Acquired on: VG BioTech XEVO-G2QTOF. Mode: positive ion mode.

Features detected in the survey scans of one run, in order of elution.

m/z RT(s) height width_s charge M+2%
184.981 6 2.2e2 3 - -
136.954 6 2.2e2 1 - -
146.936 6 1.7e2 3 - -
146.941 7 2.1e2 3 - -
147.933 7 1.2e2 2 - -
96.965 7 1.2e2 1 - -
112.957 8 1.2e2 2 - -
156.966 8 2.0e2 5 - -
182.962 8 1.7e2 6 - -
153.125 8 1.6e2 5 - -
113.961 9 3.4e2 4 - -
143.955 10 1.9e2 6 - -
146.937 10 1.4e2 4 - -
171.994 12 1.9e2 6 - -
96.961 12 3.3e2 3 - -
169.980 12 1.3e2 7 - -
156.963 13 2.2e2 3 - -
169.975 13 1.2e2 5 - -
186.982 13 1.4e2 7 - -
145.954 14 1.7e2 3 - -
156.966 14 2.2e2 4 - -
140.995 14 1.7e2 6 - -
130.009 14 1.3e2 3 - -
199.987 14 1.2e2 3 - -
158.000 14 2.4e2 4 - -
187.958 14 1.4e2 2 - -
96.957 14 1.8e2 3 - -
154.989 15 1.2e2 3 - -
149.930 16 1.5e2 5 - -
139.986 16 1.2e2 3 - -
146.937 16 1.2e2 3 - -
158.006 17 1.8e2 3 - -
145.957 17 1.2e2 7 - -
139.963 17 3.2e2 14 - -
89.941 17 1.4e2 2 - -
142.958 18 1.6e2 5 - -
96.960 18 2.5e2 7 - -
142.965 18 1.9e2 4 - -
171.990 18 1.4e2 7 - -
147.929 19 2.3e2 4 - -
130.006 21 1.6e2 3 - -
169.975 21 1.4e2 6 - -
241.882 21 1.2e2 5 - -
156.965 21 2.1e2 7 - -
161.971 21 1.5e2 4 - -
130.008 22 1.3e2 1 - -
236.942 22 1.2e2 4 - -
111.021 22 1.2e2 4 - -
156.959 23 1.3e2 4 - -
158.004 23 2.4e2 6 - -
96.962 24 2.2e2 2 - -
107.950 25 2.6e2 2 - -
136.951 25 1.8e2 4 - -
142.962 25 1.7e2 3 - -
139.961 25 1.3e2 2 - -
149.928 25 1.8e2 1 - -
159.967 25 3.8e2 18 - -
146.935 25 1.3e2 10 - -
154.990 25 1.2e2 1 - -
182.965 26 2.2e2 1 - -
171.989 26 2.0e2 1 - -
161.970 26 1.7e2 3 - -
145.929 26 3.4e2 7 - -
139.965 27 2.2e2 3 - -
208.945 27 1.3e2 3 - -
184.986 28 2.6e2 10 - -
131.970 28 1.3e2 5 - -
142.965 30 1.5e2 3 - -
158.001 30 2.5e2 3 - -
145.952 30 1.9e2 14 - -
161.968 30 1.7e2 4 - -
142.958 31 1.7e2 7 - -
182.959 31 1.7e2 2 - -
97.972 31 1.5e2 2 - -
156.967 32 2.2e2 2 - -
97.964 32 1.4e2 1 - -
171.993 32 2.2e2 2 - -
154.966 32 1.4e2 2 - -
136.953 32 1.2e2 5 - -
130.007 33 1.3e2 7 - -
149.932 33 1.7e2 3 - -
223.064 33 1.5e2 3 - -
171.145 34 1.2e2 2 - -
96.962 34 2.7e2 2 - -
142.963 34 2.6e2 4 - -
182.965 34 1.8e2 3 - -
139.962 34 2.0e2 5 - -
169.976 34 1.7e2 1 - -
156.966 35 2.2e2 8 - -
187.961 35 1.4e2 5 - -
158.000 35 2.1e2 5 - -
159.961 35 2.6e2 2 - -
107.947 36 1.4e2 2 - -
161.960 36 1.3e2 1 - -
89.940 36 1.3e2 1 - -
154.991 36 1.2e2 4 - -
145.927 36 2.2e2 6 1 -
258.886 36 2.0e2 2 - -
186.978 36 1.3e2 7 - -
142.958 36 2.4e2 4 - -
171.993 36 1.9e2 5 - -
153.127 36 1.5e2 5 - -
145.954 37 2.0e2 2 - -
147.931 37 1.3e2 5 - -
182.962 37 1.9e2 3 - -
96.957 39 1.4e2 5 - -
158.004 40 2.0e2 10 - -
117.935 40 3.5e2 10 - -
154.967 40 1.3e2 2 - -
142.956 40 1.3e2 3 - -
143.960 41 3.8e2 2 - -
97.971 41 1.8e2 1 - -
96.963 41 1.4e2 1 - -
107.951 41 2.3e2 5 - -
139.962 41 1.5e2 3 - -
149.931 42 1.5e2 2 - -
232.923 43 3.5e2 3 - -
100.025 43 2.1e2 5 - -
160.993 44 2.5e2 5 - -
309.976 44 1.8e2 5 - -
175.123 52 2.1e2 6 - -
113.001 55 2.1e2 5 - -
243.023 55 1.5e2 11 - -
246.060 56 4.0e2 5 - -
543.128 56 3.5e2 7 - -
124.038 56 3.4e2 9 - -
84.081 56 3.4e2 8 - -
591.996 56 2.8e2 5 - -
429.936 56 2.7e2 5 - -
204.087 56 2.6e2 5 - -
233.976 56 1.4e2 10 - -
113.023 56 1.3e2 8 - -
306.004 57 3.5e2 6 - -
113.102 57 3.4e2 10 - -
163.061 57 3.2e2 4 - -
836.130 57 3.0e2 4 - -
190.106 57 2.9e2 4 - -
161.045 57 2.9e2 9 - -
244.159 57 2.3e2 3 - -
591.968 57 2.1e2 8 - -
351.068 57 1.8e2 4 - -
264.023 57 1.7e2 8 - -
73.029 57 1.5e2 9 - -
190.047 57 1.4e2 8 - -
203.054 57 1.2e2 9 - -
103.038 57 1.2e2 8 - -
132.143 59 3.4e2 8 - -
200.167 59 2.9e2 6 - -
265.014 59 1.7e2 6 - -
241.156 59 1.4e2 6 - -
349.990 59 1.3e2 7 - -
291.020 60 3.4e2 7 - -
85.031 60 3.0e2 9 - -
72.081 60 2.7e2 5 - -
145.053 61 2.9e2 5 - -
101.024 63 2.5e2 11 - -
144.982 63 1.8e2 5 - -
131.034 63 1.8e2 13 - -
278.974 63 3.6e2 6 - -
172.061 63 2.6e2 7 - -
174.888 63 1.4e2 6 - -
172.981 64 2.3e2 7 - -
188.948 64 1.6e2 7 - -
216.968 64 1.4e2 6 - -
231.965 64 2.7e2 6 - -
160.059 64 2.6e2 3 - -
383.889 64 1.5e2 4 - -
261.980 64 1.2e2 5 - -
189.959 65 2.8e2 4 - -
159.944 65 2.1e2 11 - -
333.962 65 1.9e2 11 - -
215.969 65 1.4e2 4 - -
126.972 65 1.3e2 10 - -
128.949 65 3.4e2 20 - -
210.926 65 1.7e2 4 - -
177.961 65 1.4e2 8 - -
159.969 65 1.3e2 3 - -
254.962 66 2.7e2 2 - -
202.949 66 1.6e2 2 - -
177.953 66 3.0e2 3 - -
241.925 66 2.7e2 8 - -
172.975 66 2.5e2 4 - -
405.007 67 3.7e2 12 - -
189.954 67 3.3e2 9 - -
113.964 67 2.8e2 6 - -
259.964 67 1.8e2 7 - -
233.063 67 1.6e2 5 - -
207.054 67 1.5e2 4 - -
135.027 67 1.3e2 5 - -
128.953 67 2.6e2 10 - -
171.032 67 1.5e2 9 - -
229.976 67 3.9e2 7 - -
143.032 67 3.9e2 3 - -
233.947 67 3.4e2 13 - -
278.969 67 2.9e2 4 - -
143.950 67 2.9e2 3 - -
131.033 67 2.8e2 11 - -
150.058 67 2.6e2 10 - -
254.973 67 2.2e2 1 - -
198.145 67 1.9e2 6 - -
147.931 67 1.5e2 21 - -
99.006 67 1.4e2 5 - -
310.095 68 1.8e2 4 - -
128.112 68 1.2e2 5 - -
242.143 68 1.6e2 5 - -
114.972 68 1.3e2 8 - -
198.156 68 1.3e2 5 - -
193.926 69 2.0e2 8 - -
183.974 69 1.2e2 6 - -
72.081 71 2.3e2 4 - -
143.954 71 2.0e2 7 - -
193.921 71 1.9e2 14 - -
115.036 71 1.5e2 5 - -
130.966 72 4.0e2 10 - -
113.966 72 1.7e2 17 - -
118.942 72 1.2e2 9 - -
187.939 72 2.7e2 33 - -
451.986 72 1.8e2 17 - -
163.943 72 1.6e2 6 - -
392.978 72 1.2e2 10 - -
299.937 73 3.2e2 8 - -
289.978 73 1.8e2 7 - -
202.948 73 1.7e2 10 - -
589.861 73 1.7e2 7 - -
500.865 73 1.7e2 9 - -
135.944 73 1.2e2 13 - -
344.920 74 3.9e2 8 - -
299.931 74 3.4e2 11 - -
395.986 74 3.0e2 4 - -
161.961 74 2.7e2 14 - -
130.120 74 2.3e2 4 - -
292.954 74 1.8e2 6 - -
186.111 75 2.8e2 8 - -
173.961 75 2.6e2 8 - -
402.907 75 2.0e2 11 - -
346.918 75 1.8e2 8 - -
683.927 75 1.2e2 6 - -
130.123 76 2.3e2 8 - -
277.037 76 1.7e2 7 - -
329.965 76 1.5e2 9 - -
148.057 77 2.7e2 7 - -
172.058 77 1.7e2 6 - -
446.900 79 2.2e2 5 - -
113.961 79 1.7e2 12 - -
98.980 79 1.6e2 13 - -
244.152 79 1.2e2 7 - -
115.040 81 3.0e2 8 - -
245.947 81 3.0e2 10 - -
305.966 81 2.1e2 12 - -
172.979 81 1.4e2 8 - -
287.954 81 1.3e2 20 - -
287.982 82 3.9e2 25 - -
391.991 82 3.2e2 9 - -
202.953 82 2.9e2 17 - -
143.950 82 2.3e2 25 - -
153.126 82 1.6e2 5 - -
219.967 82 1.5e2 14 - -
184.979 82 1.5e2 10 - -
187.947 82 1.4e2 5 - -
162.021 84 4.0e2 12 - -
277.031 84 2.0e2 18 - -
391.967 84 1.9e2 14 - -
287.959 84 1.3e2 18 - -
492.897 85 2.8e2 12 - -
292.963 85 1.8e2 15 - -
155.978 85 1.5e2 17 - -
176.025 87 2.3e2 13 - -
303.986 87 1.7e2 9 - -
273.942 87 1.5e2 9 - -
874.966 87 1.3e2 18 - -
435.977 88 3.8e2 15 - -
683.918 88 3.1e2 10 - -
172.097 88 2.9e2 10 - -
492.907 88 2.5e2 24 - -
132.957 88 1.3e2 8 - -
420.951 88 1.2e2 12 - -
347.980 89 3.2e2 11 - -
780.896 89 1.4e2 10 - -
172.011 89 1.4e2 22 - -
682.923 90 3.5e2 15 - -
874.932 90 2.1e2 12 - -
87.008 90 1.6e2 10 - -
289.957 90 1.5e2 15 - -
68.997 91 3.8e2 11 - -
682.914 91 3.4e2 10 - -
780.879 91 1.9e2 11 - -
409.015 92 3.8e2 12 - -
210.061 92 2.0e2 12 - -
420.972 92 1.4e2 20 - -
188.092 92 1.2e2 12 - -
115.001 94 1.2e2 9 - -
161.961 95 1.4e2 11 - -
153.127 95 1.2e2 6 - -
160.110 96 1.6e2 8 - -
68.997 96 1.4e2 4 - -
223.955 96 1.2e2 5 - -
299.939 96 1.2e2 5 - -
128.953 97 2.4e2 8 - -
215.013 97 2.0e2 8 - -
114.054 97 1.6e2 15 - -
428.033 97 1.6e2 5 - -
246.951 97 1.2e2 11 - -
149.931 97 1.2e2 20 - -
202.181 98 1.7e2 4 - -
121.062 98 1.7e2 4 - -
118.939 98 1.4e2 5 - -
343.908 99 2.8e2 2 - -
148.060 99 4.0e2 6 - -
273.946 99 1.6e2 7 - -
153.131 99 1.4e2 4 - -
215.017 99 1.3e2 4 - -
263.958 100 3.9e2 6 - -
439.983 100 1.8e2 4 - -
172.063 100 3.5e2 3 - -
198.155 100 2.3e2 5 - -
127.039 100 1.6e2 3 - -
118.944 100 1.5e2 6 - -
145.929 100 1.4e2 2 - -
159.967 100 1.3e2 6 - -
143.949 100 1.2e2 2 - -
202.955 102 4.0e2 10 - -
140.004 102 2.4e2 5 - -
143.957 102 2.2e2 6 - -
335.977 102 1.6e2 5 - -
158.005 102 1.6e2 4 - -
121.066 102 1.6e2 5 - -
184.985 102 1.2e2 5 - -
102.054 103 1.5e2 5 - -
98.986 103 1.4e2 3 - -
154.965 103 1.3e2 16 - -
242.627 104 1.6e2 4 - -
179.045 104 1.2e2 5 - -
121.062 105 3.0e2 1 - -
172.063 105 3.0e2 1 - -
166.076 105 1.2e2 2 - -
202.954 105 3.1e2 2 - -
281.217 105 1.8e2 2 - -
287.983 106 2.1e2 4 - -
111.015 106 1.7e2 6 - -
147.932 106 1.4e2 3 - -
153.126 106 1.3e2 5 - -
135.944 106 1.3e2 15 - -
140.001 106 1.2e2 6 - -
335.948 107 2.1e2 7 - -
230.993 107 2.0e2 7 - -
112.096 107 1.9e2 5 - -
140.106 107 1.8e2 4 - -
289.968 107 1.7e2 4 - -
123.056 107 1.6e2 4 - -
289.982 107 1.5e2 3 - -
187.940 107 1.5e2 3 - -
123.046 107 1.3e2 6 - -
221.092 107 4.0e2 3 - -
189.954 107 2.9e2 3 - -
186.955 107 2.5e2 9 - -
213.978 107 2.1e2 5 - -
437.981 107 1.7e2 5 - -
176.090 107 1.6e2 6 - -
230.987 108 3.1e2 12 - -
307.085 108 2.1e2 2 - -
156.967 108 1.8e2 3 - -
147.045 108 1.7e2 4 - -
158.080 108 1.2e2 7 - -
112.092 108 2.1e2 6 - -
241.157 108 2.1e2 3 - -
138.089 108 2.0e2 5 - -
149.930 108 1.4e2 4 - -
182.984 109 2.2e2 8 - -
291.950 109 3.7e2 11 - -
142.122 109 3.4e2 5 - -
184.986 109 1.9e2 5 - -
241.150 111 3.2e2 7 - -
176.036 111 2.9e2 5 - -
98.984 111 2.4e2 14 - -
148.063 111 1.3e2 9 - -
186.950 111 3.6e2 4 - -
194.118 111 2.1e2 5 - -
136.061 112 2.4e2 5 - -
237.085 112 1.2e2 3 - -
158.002 114 2.9e2 3 - -
152.062 114 2.1e2 2 - -
169.978 114 3.1e2 11 - -
142.122 114 2.8e2 4 - -
287.986 114 1.4e2 2 - -
201.163 115 2.6e2 4 - -
113.965 115 3.2e2 8 - -
284.093 115 2.1e2 2 - -
182.983 116 3.7e2 3 1 -
263.958 116 1.9e2 4 - -
210.925 116 1.6e2 2 - -
140.108 116 1.3e2 3 - -
152.056 116 3.9e2 3 - -
203.188 116 2.5e2 3 - -
284.104 116 1.9e2 3 - -
251.141 116 1.5e2 2 - -
186.076 116 1.3e2 3 - -
142.119 117 1.9e2 2 - -
156.965 117 1.7e2 3 - -
330.151 117 1.6e2 4 - -
241.158 117 1.3e2 2 - -
